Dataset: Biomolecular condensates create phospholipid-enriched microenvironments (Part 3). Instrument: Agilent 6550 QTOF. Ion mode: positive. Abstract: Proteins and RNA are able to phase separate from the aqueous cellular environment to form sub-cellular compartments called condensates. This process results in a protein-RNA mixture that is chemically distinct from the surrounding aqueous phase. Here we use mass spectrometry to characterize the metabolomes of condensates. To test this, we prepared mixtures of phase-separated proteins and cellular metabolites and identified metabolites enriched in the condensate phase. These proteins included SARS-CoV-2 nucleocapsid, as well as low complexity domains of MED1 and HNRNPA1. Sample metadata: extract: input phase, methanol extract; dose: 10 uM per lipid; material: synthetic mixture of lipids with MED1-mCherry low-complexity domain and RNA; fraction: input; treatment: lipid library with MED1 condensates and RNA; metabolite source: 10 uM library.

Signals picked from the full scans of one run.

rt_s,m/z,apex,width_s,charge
1116,401.261,2.4e3,5,-
1116,339.224,4.4e3,38,-
1116,275.166,4.0e3,53,-
1116,263.126,3.4e3,81,-
1116,357.309,2.8e3,35,-
1116,451.317,2.6e3,24,-
1118,349.271,3.9e3,110,-
1118,280.206,3.8e3,21,-
1118,239.089,3.2e3,63,-
1118,300.223,2.9e3,32,-
1118,295.261,2.3e3,17,-
1118,658.964,2.1e3,7,-
1118,427.352,1.9e3,6,-
1118,715.489,9.9e3,74,-
1118,207.100,3.8e3,108,-
1119,363.178,1.4e4,141,1
1119,687.132,6.0e3,128,-
1119,289.249,4.3e3,10,-
1119,275.126,4.1e3,92,-
1119,487.302,3.5e3,41,-
1119,243.195,3.0e3,25,-
1119,321.274,3.0e3,79,-
1119,636.941,2.2e3,17,-
1120,235.203,4.1e3,34,-
1120,217.120,2.9e3,10,-
1120,300.254,2.1e3,14,-
1121,263.163,4.3e3,112,-
1121,253.107,3.8e3,82,-
1121,321.165,3.6e3,17,-
1121,308.301,3.3e3,22,-
1121,181.085,3.2e3,60,-
1121,155.107,2.6e3,11,-
1121,123.081,2.6e3,30,-
1121,365.249,2.6e3,13,-
1121,328.284,2.6e3,17,-
1121,260.160,2.5e3,7,-
1121,179.143,2.5e3,17,-
1122,317.172,2.3e4,79,-
1122,269.209,1.2e4,85,-
1122,223.128,5.2e3,36,-
1122,289.177,3.3e3,17,-
1122,193.122,3.1e3,20,-
1122,109.101,3.1e3,36,-
1122,314.240,3.0e3,5,-
1122,215.166,2.2e3,13,-
1123,251.127,5.9e3,125,-
1123,318.915,4.0e3,16,-
1123,229.179,3.3e3,114,-
1123,349.234,3.2e3,37,-
1123,357.203,3.1e3,54,-
1123,245.187,3.0e3,21,-
1123,254.147,3.0e3,19,-
1123,298.243,2.8e3,37,-
1123,250.224,2.5e3,14,-
1123,257.075,2.0e3,17,-
1124,209.079,1.3e4,130,-
1124,335.181,1.2e4,81,-
1124,223.095,8.9e3,82,-
1124,322.915,7.2e3,108,-
1124,251.162,5.4e3,119,-
1124,273.178,4.1e3,76,-
1124,354.240,4.0e3,37,-
1124,217.105,3.7e3,20,-
1124,354.284,2.7e3,30,-
1124,218.140,2.5e3,13,-
1124,657.361,2.4e3,9,-
1124,191.142,2.2e3,5,-
1125,259.199,4.8e3,36,-
1125,393.297,4.7e3,113,-
1125,385.303,3.8e3,63,-
1125,339.039,3.4e3,108,-
1125,250.185,3.4e3,27,-
1125,143.081,3.2e3,34,-
1125,285.133,3.1e3,10,-
1125,195.068,2.5e3,8,-
1125,179.107,2.0e3,6,-
1125,42.033,1.9e3,7,-
1126,349.191,1.0e4,143,-
1126,292.160,5.4e3,71,-
1126,367.258,4.4e3,4,-
1126,229.143,3.8e3,91,-
1126,261.221,3.4e3,37,-
1126,175.111,3.3e3,39,-
1126,428.285,3.0e3,19,-
1126,278.264,3.0e3,5,-
1126,201.112,3.0e3,41,-
1126,385.132,2.9e3,28,-
1126,241.144,2.5e3,8,-
1126,131.082,2.4e3,8,-
1127,340.214,4.9e3,58,-
1127,358.223,4.5e3,46,-
1127,115.039,3.0e3,13,-
1127,341.240,2.9e3,10,-
1127,421.334,2.8e3,21,-
1127,182.079,2.7e3,9,-
1127,401.211,2.6e3,12,-
1127,256.264,2.6e3,7,-
1127,308.186,2.5e3,7,-
1127,286.238,2.4e3,26,-
1127,319.186,2.4e3,6,-
1127,253.245,2.2e3,26,-
1127,306.264,2.2e3,9,-
1128,176.139,9.7e3,79,-
1128,121.051,9.6e3,168,-
1128,291.193,7.7e3,135,-
1128,265.106,5.5e3,68,-
1128,345.201,3.8e3,37,-
1128,923.013,3.5e3,112,-
1128,267.231,3.4e3,45,-
1128,281.248,3.3e3,47,-
1128,171.103,2.9e3,10,-
1128,303.228,2.8e3,109,-
1128,286.205,2.8e3,11,-
1129,299.225,7.2e3,13,-
1129,747.479,6.0e3,47,-
1129,359.184,5.4e3,26,-
1129,349.306,4.1e3,50,-
1129,102.055,3.9e3,19,-
1129,219.103,3.8e3,63,-
1129,185.118,3.4e3,95,-
1129,292.276,3.0e3,16,-
1129,295.261,2.9e3,7,-
1130,143.118,6.7e3,57,-
1130,278.146,4.9e3,76,-
1130,336.928,3.9e3,88,-
1130,239.199,3.1e3,42,-
1130,208.169,3.1e3,18,-
1130,331.260,2.7e3,32,-
1130,342.197,2.4e3,7,-
1131,363.252,3.7e3,111,-
1131,344.225,3.7e3,17,-
1131,303.268,3.1e3,32,-
1131,373.267,2.8e3,24,-
1131,301.250,2.7e3,11,-
1131,243.169,2.3e3,8,-
1132,338.342,5.2e3,73,-
1132,203.144,4.2e3,32,-
1132,323.218,4.2e3,116,-
1132,185.156,3.9e3,88,-
1132,271.226,3.7e3,118,-
1132,275.257,3.6e3,51,-
1132,309.279,2.8e3,37,-
1133,198.159,7.0e3,111,-
1133,341.199,6.9e3,75,-
1133,308.154,6.8e3,107,-
1134,267.158,1.0e4,191,-
1134,141.091,5.2e3,104,-
1134,299.256,3.9e3,15,-
1135,267.195,6.1e3,77,-
1135,716.493,5.0e3,120,-
1135,213.112,4.2e3,39,-
1135,282.279,4.0e3,63,-
1137,317.057,7.1e3,64,-
1137,357.128,5.7e3,63,-
1137,287.233,4.9e3,42,-
1137,255.194,4.9e3,122,-
1137,371.318,4.7e3,121,-
1138,331.152,8.3e3,96,-
1138,372.256,6.2e3,41,-
1138,301.214,5.2e3,5,-
1139,296.211,6.5e3,19,-
1139,411.286,6.3e3,141,-
1139,261.242,5.7e3,61,-
1139,289.248,4.9e3,22,-
1139,355.293,4.8e3,78,-
1140,255.157,6.8e3,96,-
1140,165.091,5.4e3,35,-
1141,239.126,7.2e3,72,-
1141,169.086,6.6e3,42,-
1141,283.263,6.6e3,7,-
1141,674.463,5.4e3,60,-
1142,236.172,6.6e3,73,-
1142,163.039,4.9e3,35,-
1145,328.112,2.0e4,91,-
1145,309.042,1.1e4,132,-
1146,412.281,1.2e4,79,-
1146,249.184,9.4e3,239,-
1147,280.162,6.2e3,133,-
1148,368.096,8.0e3,57,-
1148,220.142,6.6e3,49,-
1149,285.171,6.7e3,74,-
1150,291.266,9.8e3,174,-
1150,171.137,6.4e3,58,-
1151,138.091,1.7e4,301,-
1151,202.144,1.6e4,64,-
1151,219.174,7.2e3,68,-
1152,309.170,7.7e3,151,-
1153,345.117,2.0e4,83,-
1153,165.055,6.7e3,43,-
1154,313.196,7.7e3,60,-
1154,169.086,6.6e3,6,-
1155,215.128,9.0e3,212,-
1158,269.247,7.4e3,57,-
1158,327.257,7.4e3,15,-
1158,269.174,7.2e3,44,-
1162,323.185,8.6e3,142,-
1164,261.110,8.5e3,7,-
1165,407.073,1.0e4,71,-
1168,332.103,1.4e4,84,-
1168,420.332,8.4e3,137,-
